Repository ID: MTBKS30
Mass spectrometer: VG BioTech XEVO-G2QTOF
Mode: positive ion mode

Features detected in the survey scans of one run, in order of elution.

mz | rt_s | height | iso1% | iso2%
102.092 | 765 | 1.6e2 | - | -
431.000 | 765 | 1.1e2 | - | -
233.077 | 766 | 2.2e2 | - | -
286.906 | 766 | 3.5e2 | - | -
138.090 | 766 | 2.7e2 | - | -
355.103 | 766 | 2.5e2 | - | -
144.102 | 766 | 1.5e2 | - | -
154.963 | 768 | 4.4e2 | - | -
153.960 | 768 | 3.2e2 | - | -
343.921 | 768 | 2.7e2 | - | -
138.057 | 768 | 2.6e2 | - | -
158.986 | 769 | 4.9e2 | - | -
167.013 | 769 | 4.0e2 | - | -
91.006 | 769 | 4.0e2 | - | -
102.032 | 769 | 2.9e2 | - | -
176.951 | 769 | 2.2e2 | - | -
449.118 | 769 | 1.7e2 | - | -
153.957 | 770 | 3.0e2 | - | -
224.992 | 770 | 2.9e2 | - | -
527.197 | 770 | 1.3e2 | - | -
100.511 | 771 | 1.2e2 | - | -
165.981 | 772 | 5.1e2 | - | -
149.989 | 772 | 4.9e2 | - | -
142.985 | 772 | 1.3e2 | - | -
178.994 | 772 | 4.3e2 | - | -
137.963 | 772 | 2.9e2 | - | -
130.008 | 772 | 2.2e2 | - | -
110.519 | 772 | 2.0e2 | - | -
108.023 | 772 | 1.4e2 | - | -
140.951 | 773 | 2.7e2 | - | -
151.979 | 773 | 1.9e2 | - | -
183.963 | 773 | 1.6e2 | - | -
242.988 | 773 | 1.3e2 | - | -
130.053 | 773 | 1.2e2 | - | -
171.963 | 774 | 1.4e2 | - | -
176.953 | 774 | 3.6e2 | - | -
137.985 | 774 | 1.5e2 | - | -
280.919 | 774 | 1.3e2 | - | -
249.915 | 774 | 2.2e2 | - | -
253.906 | 774 | 1.9e2 | - | -
